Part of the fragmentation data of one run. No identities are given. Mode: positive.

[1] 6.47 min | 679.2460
**over 30%** 337.103; 365.134
**5 to 30%** 338.107; 366.137; 676.395; 676.896; 677.401

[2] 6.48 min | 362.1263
**over 30%** 105.034; 163.076
**5 to 30%** 197.013

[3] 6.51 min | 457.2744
**over 30%** 457.274
**5 to 30%** 454.190
**up to 5%** 149.060; 163.073; 313.159; 455.193

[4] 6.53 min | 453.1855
**over 30%** 453.185
**up to 5%** 136.920; 154.934; 273.111; 331.150; 333.137; 351.145; 365.144; 369.158; 371.161; 401.165; 419.173; 430.202; 451.164

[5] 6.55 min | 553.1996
**over 30%** 333.092; 553.199
**5 to 30%** 106.050; 149.059
**up to 5%** 105.033; 233.076; 334.096; 388.302; 389.306; 431.167

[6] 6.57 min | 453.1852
**over 30%** 331.150; 453.185
**5 to 30%** 332.152
**up to 5%** 105.034; 163.075

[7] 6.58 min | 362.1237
**over 30%** 105.034; 163.074
**5 to 30%** 106.037; 160.990; 164.078; 179.001; 197.011; 215.022; 243.097

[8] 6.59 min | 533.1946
**over 30%** 105.033; 163.074; 362.123; 381.097; 399.108; 503.133
**5 to 30%** 160.990; 164.078; 179.001; 197.011; 301.106; 400.111; 504.136; 521.143

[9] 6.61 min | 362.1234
**over 30%** 105.033; 163.074
**5 to 30%** 106.037; 160.990; 164.077; 179.000; 197.010; 215.021; 243.097

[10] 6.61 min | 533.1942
**over 30%** 105.033; 163.074; 362.123; 381.097; 399.108; 503.132
**5 to 30%** 149.059; 160.990; 164.078; 179.000; 301.106; 400.111; 504.136; 521.142

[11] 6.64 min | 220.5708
**over 30%** 105.033; 160.990; 179.000
**5 to 30%** 77.039; 81.034; 106.039; 132.973; 147.984; 165.991; 197.011; 215.020
**up to 5%** 161.993

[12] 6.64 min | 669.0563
**over 30%** 669.052
**5 to 30%** 89.061; 105.035; 133.086; 163.075; 310.307; 362.124; 365.133; 451.220; 666.408; 666.713; 666.909; 667.044
**up to 5%** 164.078

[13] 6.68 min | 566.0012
**over 30%** 565.998
**5 to 30%** 563.992; 564.326
**up to 5%** 89.061; 102.070; 121.066; 124.082; 133.087; 177.114; 247.207; 291.233; 407.207; 451.232; 495.257

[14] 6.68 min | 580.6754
**over 30%** 580.674
**5 to 30%** 578.667; 579.003
**up to 5%** 89.062; 121.066; 133.087; 177.114; 247.207; 407.209; 451.233; 495.259; 551.314; 578.365; 578.865

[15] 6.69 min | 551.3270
**over 30%** 551.323
**5 to 30%** 133.087; 549.317; 549.652
**up to 5%** 89.061; 102.070; 121.066; 144.078; 177.113; 247.206; 407.205; 451.233; 473.346; 495.258

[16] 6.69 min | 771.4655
**over 30%** 771.462
**up to 5%** 87.047; 89.061; 102.069; 121.066; 124.082; 133.087; 155.100; 165.092; 177.114; 247.206; 291.234; 768.453; 768.954

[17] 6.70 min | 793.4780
**over 30%** 793.475
**up to 5%** 89.061; 121.066; 124.081; 133.087; 177.113; 247.206; 291.233; 790.468; 790.972; 791.479

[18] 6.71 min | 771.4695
**over 30%** 771.468
**up to 5%** 89.062; 133.088; 177.116; 247.209; 291.235; 768.461; 768.961; 769.467

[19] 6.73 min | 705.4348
**over 30%** 705.433
**up to 5%** 89.062; 121.068; 124.084; 133.089; 177.116; 247.211; 291.238; 365.143; 702.424; 702.925

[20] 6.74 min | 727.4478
**over 30%** 727.446
**up to 5%** 89.063; 121.068; 133.089; 177.116; 247.211; 291.238; 724.438; 724.939; 725.441

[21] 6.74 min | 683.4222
**over 30%** 683.420
**up to 5%** 89.062; 121.068; 124.083; 133.089; 177.116; 247.210; 291.237; 680.412; 680.912; 681.413

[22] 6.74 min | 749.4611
**over 30%** 749.460
**up to 5%** 89.062; 102.071; 121.068; 124.083; 133.089; 177.117; 247.209; 291.239; 683.420; 683.920; 691.403; 746.453; 746.956

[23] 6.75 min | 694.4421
**over 30%** 133.089; 661.407; 661.908; 662.409
**5 to 30%** 89.062; 177.116; 247.212; 291.238; 407.210; 451.237; 495.265; 669.391; 669.890; 691.409

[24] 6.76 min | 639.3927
**over 30%** 639.391
**up to 5%** 89.062; 102.071; 121.068; 133.089; 177.115; 247.210; 291.237; 596.336; 636.381; 636.883; 637.384

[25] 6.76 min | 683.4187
**over 30%** 683.417
**up to 5%** 89.062; 121.068; 133.088; 177.116; 247.210; 291.236; 680.409; 680.909; 681.415

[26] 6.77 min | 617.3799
**over 30%** 617.378
**up to 5%** 89.062; 121.067; 124.083; 133.089; 177.116; 247.211; 291.237; 540.015; 574.324; 614.370; 614.870; 615.371

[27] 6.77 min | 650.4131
**over 30%** 617.377; 617.880
**5 to 30%** 89.062; 133.088; 177.116; 247.210; 291.236; 407.210; 451.237; 495.262; 618.381; 625.359; 625.862; 647.382

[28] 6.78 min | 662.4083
**over 30%** 662.407
**5 to 30%** 133.088
**up to 5%** 89.062; 121.067; 177.114; 247.210; 291.235; 658.896

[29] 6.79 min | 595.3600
**over 30%** 595.359
**up to 5%** 89.061; 121.067; 133.087; 177.114; 247.207; 552.304; 592.351; 592.852; 593.352

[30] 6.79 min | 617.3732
**over 30%** 617.372
**up to 5%** 89.062; 121.067; 133.088; 177.113; 247.208; 455.991; 475.996; 477.994; 540.010; 558.021; 614.366; 614.866; 615.368

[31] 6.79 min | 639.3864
**over 30%** 639.385
**up to 5%** 89.062; 121.066; 133.087; 165.092; 177.115; 247.207; 291.234; 365.138; 636.376; 636.879; 637.378

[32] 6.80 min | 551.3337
**over 30%** 551.333
**up to 5%** 89.062; 102.069; 121.066; 133.088; 147.083; 165.092; 177.114; 247.207; 508.279; 548.323; 548.824; 549.326

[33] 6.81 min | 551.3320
**over 30%** 551.331
**up to 5%** 89.061; 121.066; 133.087; 247.208; 508.277; 548.322; 548.825; 549.327

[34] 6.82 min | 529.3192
**over 30%** 529.318
**up to 5%** 89.062; 121.066; 133.087; 177.114; 247.207; 287.148; 466.248; 486.266; 526.309; 526.812; 527.313

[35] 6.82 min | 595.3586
**over 30%** 595.357
**up to 5%** 89.061; 121.066; 133.087; 177.114; 247.209; 291.232; 319.228; 592.347; 592.851; 593.352

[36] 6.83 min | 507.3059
**over 30%** 507.305
**up to 5%** 89.061; 121.065; 133.088; 147.082; 165.093; 247.207; 287.149; 375.201; 444.236; 464.251; 504.298; 504.798; 505.297

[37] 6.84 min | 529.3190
**over 30%** 529.318
**up to 5%** 89.061; 121.066; 133.087; 165.091; 233.075; 247.207; 526.309; 526.642; 526.812; 526.978; 527.314; 527.815

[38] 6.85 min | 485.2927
**over 30%** 485.291
**up to 5%** 89.062; 121.065; 133.087; 155.067; 243.123; 247.209; 287.147; 331.174; 375.203; 419.227; 482.284; 482.782; 483.282

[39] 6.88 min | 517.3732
**over 30%** 517.374
**up to 5%** 89.062; 121.067; 133.086; 395.137; 407.208; 413.148; 449.164; 451.232; 454.172; 472.182; 495.258; 514.300; 515.366

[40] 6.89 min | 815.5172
**over 30%** 815.517
**up to 5%** 385.184

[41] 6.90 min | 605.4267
**over 30%** 605.427
**up to 5%** 89.060; 133.088; 573.345; 573.848; 602.362; 602.859; 603.366

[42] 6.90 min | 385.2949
**over 30%** 385.295
**up to 5%** 77.041; 131.048; 359.230

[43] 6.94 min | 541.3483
**over 30%** 541.348
**up to 5%** 89.062; 133.088; 177.114; 397.176; 415.183; 433.196; 538.339; 538.846; 539.355; 539.652

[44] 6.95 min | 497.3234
**over 30%** 497.323
**up to 5%** 89.062; 124.082; 133.088; 233.074; 379.166; 397.172; 415.186; 433.198; 451.212; 477.304; 494.314; 494.817; 495.323

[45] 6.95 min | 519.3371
**over 30%** 517.375; 519.336

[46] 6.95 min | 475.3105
**over 30%** 473.349; 475.310

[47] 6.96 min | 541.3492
**over 30%** 541.350
**up to 5%** 89.062; 133.087; 177.117; 247.209; 397.176; 415.187; 433.200; 538.343; 538.841; 539.346; 539.648

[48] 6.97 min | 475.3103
**over 30%** 473.349; 475.309
**up to 5%** 472.303; 472.806

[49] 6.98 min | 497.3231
**over 30%** 497.323
**up to 5%** 89.062; 124.082; 133.088; 177.114; 379.166; 397.177; 415.189; 433.200; 494.316; 494.817; 495.323

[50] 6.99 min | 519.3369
**over 30%** 519.336
**5 to 30%** 517.376
**up to 5%** 133.087; 395.136; 449.167; 516.331; 516.827

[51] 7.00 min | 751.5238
**over 30%** 751.524
**up to 5%** 749.507

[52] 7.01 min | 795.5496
**over 30%** 795.549

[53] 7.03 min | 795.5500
**over 30%** 795.550

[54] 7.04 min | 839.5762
**over 30%** 839.576

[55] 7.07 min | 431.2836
**over 30%** 429.322; 431.283
**5 to 30%** 89.061; 133.087; 428.276; 428.776
**up to 5%** 277.096

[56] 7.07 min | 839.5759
**over 30%** 839.576
**up to 5%** 837.560

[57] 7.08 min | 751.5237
**over 30%** 751.523

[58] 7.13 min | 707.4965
**over 30%** 707.496

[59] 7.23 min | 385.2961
**over 30%** 385.295
**5 to 30%** 233.071; 362.235
**up to 5%** 145.021; 163.029; 183.084; 189.045; 249.114; 251.088; 277.095; 324.332; 340.216; 362.740; 365.151

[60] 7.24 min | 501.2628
**over 30%** 501.263
**5 to 30%** 215.046; 343.132; 345.146; 371.126; 399.193; 401.209; 427.189; 445.200; 446.203
**up to 5%** 158.984; 327.135; 389.138; 498.325

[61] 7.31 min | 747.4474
**over 30%** 445.236; 446.240
**5 to 30%** 389.174; 447.243

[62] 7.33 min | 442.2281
**over 30%** 179.070; 259.037; 315.100; 333.111; 389.174
**5 to 30%** 159.019; 177.031; 231.042; 277.048; 287.105; 343.167; 345.184; 371.162; 390.177

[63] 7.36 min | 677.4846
**over 30%** 677.485
**up to 5%** 184.075; 337.110; 365.140; 619.444; 620.445; 635.409; 675.419; 675.463

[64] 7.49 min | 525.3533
**over 30%** 525.354
**up to 5%** 85.104; 177.116; 401.237; 413.272; 445.264; 446.262; 447.261; 448.267; 523.317; 523.359

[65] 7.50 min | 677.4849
**over 30%** 677.485
**up to 5%** 337.103; 338.111; 349.264; 355.284; 365.137; 366.139; 367.205; 635.405; 655.351; 655.691; 675.399; 675.480

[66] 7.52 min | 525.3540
**over 30%** 525.354
**5 to 30%** 89.062
**up to 5%** 133.088; 177.114; 273.180; 445.264; 507.421; 522.341; 523.330

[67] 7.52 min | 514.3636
**over 30%** 117.092; 331.214; 400.293; 511.332; 511.837; 514.369
**5 to 30%** 89.062; 137.060; 371.244; 399.289; 447.297; 505.340; 512.291; 512.339

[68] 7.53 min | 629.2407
**over 30%** 261.112; 629.239
**5 to 30%** 409.128; 410.129; 507.201
**up to 5%** 163.076; 262.116; 497.275; 508.206; 626.008; 626.342; 627.384

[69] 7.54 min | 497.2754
**over 30%** 497.275
**5 to 30%** 441.213
**up to 5%** 151.041; 293.141; 295.159; 321.129; 367.136; 367.212; 368.141; 385.148; 395.207; 396.207; 423.204; 442.217

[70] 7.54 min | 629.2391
**over 30%** 629.239
**5 to 30%** 261.112; 409.129; 410.132; 507.202
**up to 5%** 138.094; 163.078; 189.016; 262.115; 287.089; 508.204; 626.013; 626.339; 627.400

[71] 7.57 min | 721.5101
**over 30%** 721.512
**up to 5%** 337.105; 407.143; 407.178; 408.189; 700.045; 718.415; 719.434; 719.488

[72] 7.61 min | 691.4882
**over 30%** 691.498
**up to 5%** 688.424; 689.409; 689.448; 689.482; 689.930

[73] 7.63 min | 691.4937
**over 30%** 691.499
**up to 5%** 171.100; 177.130; 337.108; 571.417; 655.282; 688.461; 689.395; 689.468; 689.709

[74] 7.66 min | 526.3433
**over 30%** 524.346
**5 to 30%** 133.086; 319.112; 375.175; 509.326; 523.337; 526.349

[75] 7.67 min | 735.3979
**over 30%** 735.396
**up to 5%** 89.065; 133.090; 451.263; 513.433; 615.441; 616.367; 616.434; 732.454; 733.457

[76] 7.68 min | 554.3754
**over 30%** 554.374
**up to 5%** 493.327; 551.362; 551.637; 551.866; 552.372

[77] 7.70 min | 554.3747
**over 30%** 554.374
**up to 5%** 515.311; 551.362; 551.861; 552.388

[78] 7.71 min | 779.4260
**over 30%** 779.423
**5 to 30%** 337.107; 465.334; 777.524
**up to 5%** 365.138; 451.268; 466.338; 776.522

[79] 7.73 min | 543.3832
**over 30%** 117.092; 175.133; 255.161; 313.200; 331.207; 389.249; 447.297; 505.334; 543.378
**5 to 30%** 115.081; 371.243; 429.287; 448.294; 541.387

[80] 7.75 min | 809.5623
**over 30%** 809.564
**up to 5%** 139.112; 184.075; 337.107; 353.270; 479.360; 480.340; 773.426; 773.945; 806.521; 807.564

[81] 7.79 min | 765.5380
**over 30%** 765.537
**up to 5%** 307.263; 449.304; 450.304; 762.494; 763.419; 763.491; 763.745

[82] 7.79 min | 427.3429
**over 30%** 427.342
**5 to 30%** 133.104; 381.315
**up to 5%** 135.119; 143.087

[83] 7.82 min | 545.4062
**over 30%** 545.408
**up to 5%** 87.047; 337.107; 479.267; 505.339; 543.384

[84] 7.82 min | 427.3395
**over 30%** 427.340
**5 to 30%** 273.222; 275.225; 381.320; 425.341
**up to 5%** 93.072; 363.309

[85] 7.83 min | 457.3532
**over 30%** 457.353
**5 to 30%** 197.010; 215.019
**up to 5%** 151.005; 169.013; 179.000; 205.047; 437.340; 441.333; 454.341; 455.356

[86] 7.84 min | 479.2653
**over 30%** 479.267
**5 to 30%** 135.117; 367.134; 387.331; 423.200; 424.201; 477.303; 477.338

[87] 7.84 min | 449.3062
**over 30%** 449.305
**5 to 30%** 180.991
**up to 5%** 134.985; 152.995; 162.980; 311.129; 447.268; 447.301

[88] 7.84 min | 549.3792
**over 30%** 549.380
**5 to 30%** 547.371
**up to 5%** 171.065; 381.201; 421.221; 494.006; 503.329; 509.282; 546.399

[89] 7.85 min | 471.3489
**over 30%** 251.049; 307.112; 315.100; 333.112; 363.173; 369.321; 389.173; 411.335
**5 to 30%** 121.104; 179.070; 194.939; 259.033; 412.334; 469.346

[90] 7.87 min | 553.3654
**over 30%** 553.367
**5 to 30%** 550.382; 551.342; 551.391
**up to 5%** 513.309; 550.632; 551.640

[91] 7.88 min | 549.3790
**over 30%** 546.410; 547.412; 549.378
**5 to 30%** 547.370

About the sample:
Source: Homo sapiens
Mass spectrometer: maXis
Method: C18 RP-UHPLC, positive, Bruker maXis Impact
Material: rectal swab
Treatment: before probiotic supplement
Clinical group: pregnant
Data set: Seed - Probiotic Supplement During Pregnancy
